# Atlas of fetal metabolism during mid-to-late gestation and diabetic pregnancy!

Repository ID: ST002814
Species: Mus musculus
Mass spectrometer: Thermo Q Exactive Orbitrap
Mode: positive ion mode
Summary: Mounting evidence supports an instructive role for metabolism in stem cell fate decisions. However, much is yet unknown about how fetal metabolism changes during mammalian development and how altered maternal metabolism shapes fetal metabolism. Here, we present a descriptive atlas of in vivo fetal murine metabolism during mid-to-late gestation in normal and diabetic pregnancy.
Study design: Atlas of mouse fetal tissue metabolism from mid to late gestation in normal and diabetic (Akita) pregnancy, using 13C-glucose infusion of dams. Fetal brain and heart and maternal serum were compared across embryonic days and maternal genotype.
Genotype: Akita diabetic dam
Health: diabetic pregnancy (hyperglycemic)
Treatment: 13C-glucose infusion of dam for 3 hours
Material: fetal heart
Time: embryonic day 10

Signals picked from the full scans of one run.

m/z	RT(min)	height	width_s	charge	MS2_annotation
192.090	1.92	3.5e6	11	-
190.145	1.92	2.5e6	11	-
215.176	1.92	2.1e6	11	-
290.197	1.92	2.0e6	11	-
192.230	1.92	2.0e6	11	-
285.291	1.92	1.1e6	20	-
356.184	1.92	6.1e5	8	-
186.113	1.92	5.5e5	32	-
210.150	1.92	4.9e5	22	-
417.155	1.92	4.5e5	30	-
230.176	1.92	4.3e5	22	-
308.208	1.92	4.0e5	20	-
192.160	1.97	6.4e8	11	1	Triisopropanolamine, C9H21NO3 [M+H]+
201.160	1.97	2.2e8	8	1
184.134	1.97	1.7e7	11	1	C10H18NO2+
302.197	1.97	8.7e6	11	-
256.132	1.97	6.1e6	11	-
174.149	1.97	5.9e6	11	1
156.139	1.97	3.1e6	11	-
276.182	1.97	1.3e6	8	-
247.167	1.97	1.0e6	11	-
244.155	1.97	9.5e5	11	-
142.123	1.97	9.0e5	54	-
216.160	1.97	7.8e5	14	-
687.452	1.97	7.7e5	8	-
139.112	1.97	7.6e5	14	-
285.134	1.97	7.5e5	11	-
226.145	1.97	7.2e5	22	-
218.139	1.97	7.2e5	54	-
449.146	1.97	7.0e5	14	-
262.166	1.97	6.8e5	31	-
260.150	1.97	5.2e5	8	-
121.102	1.97	4.7e5	17	-
274.166	1.97	4.7e5	17	-
204.124	1.97	4.6e5	88	-
242.140	1.97	4.4e5	8	-
214.144	1.97	4.1e5	29	-
183.102	1.97	3.9e5	17	-
218.157	1.97	3.7e5	11	-
185.129	1.97	3.6e5	11	-
200.146	2.02	2.1e7	26	1
137.081	2.02	7.7e5	32	-
260.186	2.02	4.2e5	43	-
114.092	2.06	1.8e6	26	-
171.113	2.06	1.3e6	329	-	C8H15N2O2+
320.257	2.06	9.0e5	39	-
590.362	2.06	3.5e5	38	-
401.338	2.06	3.4e5	23	-
146.118	2.11	4.6e5	27	-	C7H16NO2+
198.053	2.16	1.6e7	24	1	C5H13NO5P+
151.097	2.16	1.3e6	33	-
168.124	2.16	8.6e5	30	-
462.299	2.16	5.3e5	15	-
460.284	2.16	3.5e5	15	-
181.027	2.21	1.1e7	24	1
156.102	2.21	1.7e6	46	-
206.139	2.21	1.2e6	39	-
173.129	2.21	4.5e5	33	-
162.113	2.21	4.3e5	36	-	C7H16NO3+
208.155	2.26	2.7e6	40	1	C9H22NO4+
170.118	2.26	2.2e6	59	1
222.053	2.26	6.3e5	36	-
118.087	2.26	6.3e5	127	-	C5H12NO2+
192.132	2.26	5.5e5	21	-
298.098	2.31	6.0e5	34	-
120.056	2.36	7.8e5	21	-
192.153	2.36	4.1e5	15	-
240.145	2.41	5.5e5	46	-
246.171	2.46	9.3e5	59	1
223.118	2.46	6.9e5	46	1
190.108	2.46	4.5e5	61	-
202.181	2.51	4.0e6	37	1	C11H24NO2+
123.056	2.51	3.5e6	28	1	C6H6N2O [M+H]+
244.264	2.51	1.1e6	55	1	C15H34NO+
130.087	2.56	3.7e5	34	-	C6H12NO2+
176.129	2.62	3.6e5	41	1
153.066	2.67	5.8e5	38	1
188.129	2.72	3.0e6	62	1
227.107	2.72	4.3e5	47	1
259.130	2.72	3.3e5	38	1
210.080	2.77	1.8e7	47	1
232.062	2.77	1.4e6	44	-
248.036	2.77	3.6e5	47	-
313.144	2.88	1.5e6	53	1
139.051	2.93	5.5e5	44	1
148.134	2.93	3.6e5	38	1
176.092	2.98	2.4e6	38	1	C7H14NO4+
158.082	2.98	5.2e5	50	1
232.155	3.04	2.1e6	53	1	C11H22NO4+
164.092	3.14	2.0e6	38	1
174.113	3.14	7.5e5	60	1
134.082	3.19	8.4e6	35	1
245.114	3.19	4.7e5	41	-
186.113	3.19	4.1e5	54	1
208.119	3.24	4.1e5	47	1
150.113	3.29	1.1e6	41	1
268.105	3.40	2.4e6	44	1	C10H14N5O4+
242.101	3.56	1.1e6	48	1
134.028	3.56	6.0e5	38	1
202.108	3.56	5.5e5	60	-
200.093	3.61	1.6e6	57	1	C9H14NO4+
220.119	3.66	1.5e7	54	1	pantothenic acid, C9H17NO5 [M+H]+
136.062	3.66	4.1e6	35	1
196.065	3.66	3.7e5	32	1
218.139	3.72	1.6e6	48	1
210.134	3.77	1.4e7	38	1
258.171	3.77	7.1e5	19	1
162.077	3.77	5.2e5	60	-
144.066	3.77	3.5e5	57	1
114.067	3.88	2.9e6	35	1
132.066	3.93	6.0e5	51	1
158.118	3.98	7.6e5	44	1
166.087	4.09	2.3e7	28	1	C9H12NO2+
120.081	4.09	2.6e6	28	1	C8H10N+
184.119	4.09	1.6e6	35	1	C6H18NO5+
150.077	4.09	6.7e5	31	-
118.087	4.09	6.4e5	19	-
332.171	4.09	4.8e5	22	1
294.155	4.09	3.5e5	35	1
265.140	4.14	1.5e6	41	1	C10H21N2O6+
189.074	4.14	1.2e6	35	1
137.081	4.19	5.5e6	28	1	C5H13O4+
160.097	4.19	6.4e5	41	1	C7H14NO3+
119.071	4.19	4.6e5	25	1
154.108	4.25	1.8e6	25	1
104.071	4.35	8.6e5	152	-	C4H10NO2+
180.069	4.35	5.0e5	25	1
137.046	4.40	1.1e6	44	1
362.087	4.40	9.9e5	44	1
298.187	4.40	4.5e5	22	1
144.102	4.45	2.1e6	35	1	C7H14NO2+
228.098	4.45	3.7e5	35	1
209.093	4.56	9.4e5	32	1	Kynurenine, C10H12N2O3 [M+H]+
121.073	4.61	1.8e6	22	1
204.124	4.67	4.0e7	38	1	C9H18NO4+
133.106	4.67	2.3e6	41	1
132.102	4.72	3.3e7	44	1
86.097	4.72	1.1e6	44	1
104.071	4.72	7.8e5	19	-
118.100	4.72	6.0e5	10	-
118.053	4.77	7.2e5	13	1
118.120	4.77	4.0e5	13	-
132.119	4.77	3.4e5	29	-
118.101	4.82	8.6e5	19	1
146.082	4.82	5.4e5	32	1	C6H12NO3+
118.090	4.82	4.4e5	25	1
118.087	4.88	8.7e7	32	1
119.090	4.88	4.8e6	32	1
112.051	4.88	5.2e5	35	1
130.050	4.88	4.6e5	35	1
135.121	4.88	4.4e5	13	-
248.150	4.93	5.9e6	32	1	CAR 4:0;O, C11H21NO5 [M+H]+
118.091	4.93	6.1e5	32	1
118.074	4.93	5.9e5	22	1
118.083	4.93	5.7e5	35	1
280.140	4.93	5.0e5	29	1
268.140	4.93	4.7e5	57	1
133.032	4.98	1.1e6	16	1
104.071	4.98	9.1e5	25	-
118.053	4.98	5.8e5	25	-
150.059	5.04	1.6e7	29	1	Methionine, C5H11NO2S [M+H]+
118.072	5.04	6.3e5	29	-
234.078	5.04	5.6e5	195	-
138.055	5.09	5.6e5	13	-
134.118	5.14	1.1e7	29	1	Diisopropanolamine, C6H15NO2 [M+H]+
205.098	5.14	3.4e6	28	1	C11H13N2O2+
188.071	5.14	1.2e6	28	1
138.055	5.25	8.4e5	22	1
148.061	5.25	5.8e5	28	1
139.051	5.36	3.4e6	28	1
350.104	5.36	1.1e6	12	1
405.143	5.36	7.5e5	16	1
332.148	5.36	6.1e5	16	1
236.150	5.36	5.3e5	29	1
201.053	5.41	1.4e7	28	1
401.098	5.41	2.0e6	16	1	C10H27O12P2+
223.035	5.41	1.4e6	31	1
304.116	5.41	1.2e6	22	1
104.071	5.41	1.1e6	41	-
226.075	5.41	7.9e5	25	-
434.123	5.41	4.9e5	31	1
166.108	5.46	8.2e6	22	1
423.080	5.46	1.4e6	25	1
148.097	5.46	1.0e6	28	1	C6H14NO3+
218.079	5.46	7.6e5	25	1
318.132	5.56	7.7e6	19	1
72.082	5.61	8.7e5	19	1
192.087	5.61	7.8e5	25	1	C7H14NO5+
330.132	5.61	6.1e5	16	1
329.175	5.61	5.5e5	19	1
130.087	5.67	1.8e6	22	1	C6H12NO2+
152.057	5.67	4.5e5	25	1
316.116	5.72	1.9e6	16	1
378.134	5.72	1.7e6	31	1
116.071	5.77	7.0e7	9	1
170.093	5.77	9.3e5	13	-	C7H12N3O2+
194.103	5.82	1.1e6	28	1	C7H16NO5+
327.159	5.88	2.2e6	25	1
122.081	5.88	9.7e5	16	-
116.037	5.88	9.4e5	13	-
116.085	5.88	6.5e5	28	1
400.116	5.88	3.6e5	28	1
116.071	5.93	1.6e8	22	1
231.134	5.93	3.0e6	22	1	C10H19N2O4+
70.066	5.93	9.3e5	16	1
117.074	5.98	1.0e7	25	1
116.105	5.98	1.6e6	28	1
116.075	5.98	7.4e5	32	-
116.054	5.98	5.8e5	19	-
116.064	5.98	3.4e5	25	-
170.093	6.03	2.4e6	35	1	C7H12N3O2+
116.038	6.03	1.3e6	19	1
116.104	6.03	1.2e6	19	-
116.076	6.03	1.1e6	22	1
138.053	6.03	5.7e5	22	-
116.077	6.03	4.1e5	28	1
116.058	6.09	1.0e6	25	1
116.039	6.09	4.8e5	25	-
116.089	6.09	4.2e5	19	-
116.087	6.14	7.3e5	32	-
122.082	6.19	1.1e8	26	1
104.071	6.19	5.1e6	36	1	C4H10NO2+
123.085	6.19	4.8e6	26	1
182.082	6.19	3.6e6	26	1	Tyrosine, C9H11NO3 [M+H]+
251.141	6.19	1.6e6	19	1
133.061	6.19	6.2e5	32	-
273.123	6.19	4.3e5	19	1
250.145	6.19	4.1e5	19	-
117.068	6.19	3.4e5	13	-
333.170	6.25	6.5e6	29	1
122.046	6.25	9.4e5	35	1
122.097	6.25	7.2e5	23	-
162.118	6.25	5.7e5	23	-
122.116	6.25	4.2e5	35	-
123.079	6.25	4.1e5	26	-
122.101	6.25	3.6e5	16	-
162.113	6.30	1.2e8	26	1	C7H16NO3+
160.134	6.30	1.6e7	26	1
161.137	6.30	1.3e6	26	1
122.118	6.30	9.5e5	29	-
122.068	6.30	7.8e5	23	-
163.110	6.30	4.3e5	26	-
122.100	6.30	3.5e5	26	-
146.118	6.36	2.4e6	26	1	C7H16NO2+
162.106	6.36	8.8e5	23	-
162.107	6.36	8.5e5	23	-
162.092	6.36	6.9e5	23	1
162.085	6.36	3.7e5	26	-
166.054	6.41	1.0e6	23	1	Methionine sulfoxide, C5H11NO3S [M+H]+
162.058	6.41	6.8e5	26	-
162.169	6.41	6.3e5	19	1
122.066	6.41	3.9e5	42	-
175.108	6.46	1.8e6	23	1
220.082	6.46	5.2e5	35	1
260.075	6.46	4.8e5	26	1
118.087	6.68	1.4e6	45	-
306.117	6.73	6.6e5	13	-
235.093	6.73	4.7e5	16	1
205.069	6.79	1.0e6	16	1
158.155	6.79	1.0e6	22	1
284.135	6.84	5.0e7	25	1
168.077	6.84	3.9e6	19	1
180.087	6.84	2.7e6	28	-	C6H14NO5+
388.108	6.84	7.4e5	22	1
199.037	6.84	5.9e5	26	-
247.059	6.84	5.2e5	25	1
290.155	6.89	6.1e6	25	1
287.145	6.89	2.6e6	25	1
200.114	6.89	6.8e5	19	1
310.132	6.89	3.7e5	47	-
284.187	6.89	3.4e5	19	1
282.119	6.94	2.6e6	18	1
183.087	6.94	2.4e6	19	1	C6H14O6 [M+H]+
713.069	6.94	1.9e6	18	1
711.072	6.94	1.7e6	18	1
717.063	6.94	8.9e5	18	1
709.075	6.94	8.2e5	18	1
159.052	6.94	7.6e5	15	-
228.108	6.94	4.8e5	18	1
120.066	6.99	2.8e7	15	1	C4H10NO3+
212.096	6.99	2.6e7	34	1	C7H18NO4S+
198.098	6.99	1.2e7	12	1
102.056	6.99	1.6e6	9	1
252.109	6.99	1.6e6	18	1	C9H18NO7+
121.069	6.99	1.2e6	15	1
204.118	6.99	1.2e6	12	-
142.048	6.99	1.2e6	12	-
184.064	6.99	7.9e5	15	1
74.061	6.99	5.7e5	15	-
223.093	6.99	5.2e5	18	1
302.072	6.99	5.2e5	12	-
201.108	6.99	4.8e5	12	-
239.140	6.99	3.8e5	50	-
163.061	6.99	3.4e5	16	1
203.053	7.04	3.0e6	22	1
104.071	7.04	1.4e6	22	-	C4H10NO2+
300.130	7.04	4.6e5	15	-
234.098	7.04	4.5e5	15	1
290.136	7.04	4.1e5	18	1
219.027	7.04	4.0e5	22	1
219.048	7.04	3.5e5	15	-
336.088	7.10	1.0e6	19	1
362.085	7.10	9.0e5	19	1
106.087	7.10	8.2e5	22	1
306.117	7.10	8.1e5	15	1
234.078	7.10	7.8e5	19	1
90.056	7.10	5.9e5	9	-
263.074	7.10	3.7e5	18	-
132.067	7.15	3.3e6	12	1
258.125	7.15	4.7e5	22	-
333.170	7.15	4.3e5	19	1
258.111	7.20	7.5e7	25	1	C8H21NO6P+
280.093	7.20	1.7e6	16	1
282.280	7.20	8.0e5	19	1
118.087	7.20	7.2e5	37	-
280.264	7.20	5.8e5	19	1
383.088	7.20	3.4e5	25	-
91.059	7.25	7.3e5	9	1
258.063	7.25	4.7e5	22	-
132.093	7.30	1.4e6	16	1
309.130	7.30	1.3e6	31	-	C11H21N2O8+
132.072	7.30	9.1e5	19	-
132.117	7.30	8.9e5	12	1
132.082	7.30	7.9e5	22	-
132.062	7.30	6.4e5	16	1
130.050	7.30	4.8e5	12	-
132.098	7.30	4.6e5	28	-
148.004	7.30	4.4e5	41	-
132.084	7.30	3.8e5	22	-
132.077	7.35	1.6e8	22	1	Creatine, C4H9N3O2 [M+H]+
90.056	7.35	1.7e7	22	1
133.080	7.35	7.1e6	22	1
133.074	7.35	1.8e6	22	1
93.066	7.35	1.5e6	22	-
143.049	7.35	8.0e5	9	-
215.070	7.41	2.0e6	19	1
132.061	7.41	1.3e6	22	1
230.096	7.41	1.2e6	25	-	Ergothioneine, C9H15N3O2S [M+H]+
132.095	7.41	1.0e6	16	1
132.082	7.41	9.2e5	22	-
132.118	7.41	8.3e5	22	1
132.056	7.41	5.0e5	12	-
147.092	7.41	5.0e5	28	-
465.100	7.41	4.9e5	19	1
132.038	7.41	4.9e5	31	-
590.115	7.41	3.6e5	12	-
108.012	7.46	9.0e5	13	-
131.054	7.46	5.7e5	9	-
147.077	7.51	9.3e7	12	1
126.023	7.51	2.4e7	22	1
156.077	7.51	1.4e7	56	1	C6H9N3O2 [M+H]+
251.037	7.51	2.6e6	22	1	C4H15N2O6S2+
143.049	7.51	2.3e6	12	1
235.042	7.56	7.0e5	22	-
110.072	7.56	6.7e5	53	1
147.031	7.56	5.1e5	19	1
130.050	7.61	1.1e7	25	1
110.028	7.61	5.2e6	22	1
348.071	7.61	3.2e6	19	1
131.054	7.61	1.1e6	19	-
148.074	7.61	7.6e5	28	1
147.071	7.61	7.4e5	25	-
147.072	7.61	6.9e5	22	-
147.028	7.61	5.7e5	13	1
293.146	7.61	5.3e5	22	1	C10H21N4O6+
147.123	7.61	5.1e5	19	1
84.045	7.61	3.7e5	16	1
278.125	7.61	3.5e5	22	1
664.118	7.67	1.6e6	22	1
147.125	7.67	6.7e5	16	1
147.083	7.67	6.2e5	25	-
332.562	7.67	5.6e5	19	2
146.093	7.67	4.3e5	19	-
147.082	7.67	3.5e5	28	-
133.061	7.77	4.5e6	25	1
446.188	7.83	2.9e6	22	1	C16H32NO13+
118.087	7.88	6.7e5	228	-
90.056	7.88	5.5e5	16	-
308.092	7.93	2.0e6	19	1
104.071	7.93	1.6e6	22	1
288.075	7.98	3.7e6	22	1	C8H18NO8S+
294.096	7.98	4.7e5	22	-
106.051	8.03	1.9e6	15	1	C3H7NO3 [M+H]+
76.040	8.03	9.6e5	12	1
216.064	8.03	7.3e5	18	1
435.129	8.03	4.3e5	18	1
184.046	8.08	8.9e5	21	1
471.142	8.08	6.8e5	21	1
162.077	8.08	4.9e5	9	-
79.022	8.08	3.4e5	37	-
184.074	8.13	1.9e8	22	1	C5H15NO4P+
148.061	8.13	2.9e7	25	1	C5H9NO4 [M+H]+
262.051	8.13	2.8e6	34	1
106.051	8.13	1.2e6	19	1	C3H7NO3 [M+H]+
185.071	8.13	6.5e5	22	-
367.140	8.18	1.5e7	15	1	C10H29N2O8P2+
395.162	8.18	1.4e6	22	1
184.099	8.18	1.2e6	16	1
427.107	8.18	9.3e5	15	1
184.081	8.18	6.6e5	25	-
